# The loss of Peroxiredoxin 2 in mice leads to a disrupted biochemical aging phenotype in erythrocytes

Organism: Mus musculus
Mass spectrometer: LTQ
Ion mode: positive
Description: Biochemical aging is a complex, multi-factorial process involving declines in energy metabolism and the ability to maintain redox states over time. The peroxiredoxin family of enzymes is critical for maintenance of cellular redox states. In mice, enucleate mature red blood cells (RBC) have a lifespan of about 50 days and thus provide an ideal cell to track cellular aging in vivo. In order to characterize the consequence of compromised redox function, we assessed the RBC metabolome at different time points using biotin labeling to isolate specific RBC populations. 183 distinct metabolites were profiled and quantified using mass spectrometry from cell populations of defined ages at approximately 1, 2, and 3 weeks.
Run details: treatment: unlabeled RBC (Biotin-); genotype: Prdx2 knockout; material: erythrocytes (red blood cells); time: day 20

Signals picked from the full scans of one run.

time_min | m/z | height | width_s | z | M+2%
2.96 | 345.1 | 7.1e3 | 7 | - | -
2.96 | 342.0 | 6.7e3 | 3 | - | -
2.97 | 318.1 | 1.4e4 | 3 | - | -
2.97 | 274.0 | 1.2e4 | 13 | - | -
2.97 | 355.1 | 7.8e3 | 11 | - | -
2.97 | 427.9 | 7.3e3 | 3 | - | -
2.97 | 358.0 | 7.2e3 | 2 | - | -
2.97 | 356.0 | 7.2e3 | 4 | - | -
2.97 | 359.0 | 7.7e3 | 3 | - | -
2.98 | 214.1 | 4.1e4 | 2 | - | -
2.98 | 216.1 | 2.2e4 | 9 | - | -
2.98 | 232.1 | 2.2e4 | 8 | - | -
2.99 | 219.1 | 2.7e4 | 3 | - | -
2.99 | 143.1 | 2.5e4 | 13 | - | -
2.99 | 411.9 | 1.0e4 | 4 | - | -
2.99 | 293.2 | 7.2e3 | 13 | - | -
3.00 | 142.1 | 5.2e4 | 2 | - | -
3.00 | 258.1 | 1.1e4 | 5 | - | -
3.00 | 441.1 | 1.0e4 | 3 | 1 | -
3.00 | 446.2 | 5.3e4 | 2 | 1 | -
3.00 | 321.1 | 7.5e3 | 5 | - | -
3.01 | 280.1 | 2.3e4 | 3 | - | -
3.01 | 515.1 | 1.1e4 | 2 | 1 | -
3.01 | 460.2 | 8.7e3 | 1 | - | -
3.02 | 320.2 | 7.8e3 | 9 | - | -
3.02 | 290.0 | 7.8e3 | 2 | - | -
3.03 | 531.1 | 1.1e4 | 2 | 1 | 10
3.03 | 417.3 | 1.6e4 | 24 | - | -
3.03 | 238.1 | 7.3e3 | 13 | - | -
3.04 | 138.2 | 1.4e4 | 47 | - | -
3.04 | 360.2 | 7.2e3 | 2 | - | -
3.05 | 113.2 | 1.0e4 | 9 | - | -
3.05 | 347.1 | 7.9e3 | 1 | - | -
3.05 | 388.1 | 7.6e3 | 3 | - | -
3.06 | 243.1 | 1.0e4 | 11 | - | -
3.08 | 121.2 | 2.7e4 | 12 | - | -
3.08 | 369.3 | 7.8e3 | 11 | - | -
3.09 | 408.4 | 7.8e3 | 6 | - | -
3.10 | 416.2 | 1.6e4 | 2 | - | -
3.10 | 321.1 | 1.1e4 | 2 | - | -
3.10 | 561.1 | 8.7e3 | 3 | - | -
3.11 | 303.1 | 8.6e3 | 11 | - | -
3.12 | 476.2 | 6.1e4 | 2 | 1 | -
3.12 | 127.2 | 1.9e4 | 125 | - | -
3.13 | 490.2 | 3.6e4 | 2 | 1 | 9
3.13 | 230.1 | 1.2e4 | 11 | - | -
3.13 | 411.9 | 9.2e3 | 4 | - | -
3.13 | 227.0 | 2.2e4 | 3 | - | -
3.13 | 133.1 | 1.8e4 | 47 | - | -
3.13 | 410.2 | 1.2e4 | 7 | - | -
3.14 | 210.0 | 3.9e4 | 18 | - | -
3.14 | 394.4 | 3.0e4 | 6 | - | -
3.14 | 326.2 | 6.8e3 | 13 | - | -
3.15 | 104.2 | 2.3e4 | 48 | - | -
3.15 | 278.3 | 1.6e4 | 10 | - | -
3.15 | 282.1 | 7.4e3 | 13 | - | -
3.16 | 448.5 | 1.8e4 | 3 | - | -
3.16 | 462.1 | 1.3e4 | 3 | - | -
3.16 | 275.2 | 9.3e3 | 6 | - | -
3.16 | 336.2 | 8.0e3 | 8 | - | -
3.16 | 379.1 | 6.7e3 | 2 | - | -
3.17 | 262.1 | 2.1e4 | 4 | - | -
3.17 | 248.1 | 1.7e4 | 6 | - | -
3.17 | 461.7 | 1.6e4 | 3 | - | -
3.17 | 420.1 | 1.0e4 | 2 | - | -
3.17 | 627.1 | 8.5e3 | 2 | 1 | -
3.17 | 470.2 | 8.0e3 | 2 | - | -
3.17 | 469.5 | 7.8e3 | 4 | - | -
3.18 | 470.7 | 2.8e4 | 2 | 1 | -
3.18 | 348.1 | 2.7e4 | 2 | - | -
3.18 | 139.1 | 2.7e4 | 13 | - | -
3.18 | 325.3 | 2.3e4 | 14 | - | -
3.18 | 327.0 | 1.7e4 | 3 | - | -
3.18 | 448.1 | 1.6e4 | 3 | - | -
3.18 | 319.0 | 1.4e4 | 2 | 1 | -
3.18 | 561.2 | 1.2e4 | 2 | 1 | -
3.18 | 317.2 | 1.2e4 | 2 | - | -
3.18 | 352.1 | 7.4e3 | 3 | - | -
3.18 | 353.2 | 7.4e3 | 3 | - | -
3.18 | 255.1 | 3.8e4 | 2 | - | -
3.18 | 304.1 | 2.6e4 | 3 | - | -
3.18 | 316.1 | 1.4e4 | 2 | - | -
3.18 | 339.4 | 7.8e3 | 2 | - | -
3.18 | 332.2 | 7.4e3 | 4 | - | -
3.18 | 345.9 | 7.2e3 | 5 | - | -
3.20 | 188.1 | 2.9e4 | 5 | - | -
3.21 | 230.1 | 1.3e4 | 21 | - | -
3.21 | 125.2 | 1.2e4 | 22 | - | -
3.21 | 122.2 | 1.0e4 | 7 | - | -
3.21 | 259.1 | 1.1e4 | 6 | - | -
3.21 | 320.1 | 1.1e4 | 4 | - | -
3.21 | 282.5 | 8.1e3 | 4 | - | -
3.22 | 172.2 | 4.9e4 | 6 | - | -
3.22 | 189.0 | 2.3e4 | 9 | - | -
3.22 | 411.1 | 1.6e4 | 3 | - | -
3.23 | 520.2 | 5.8e4 | 2 | 1 | 4
3.23 | 226.1 | 2.3e4 | 4 | - | -
3.23 | 461.4 | 8.8e3 | 3 | - | -
3.23 | 322.2 | 6.8e3 | 19 | - | -
3.24 | 534.2 | 3.9e4 | 2 | 1 | -
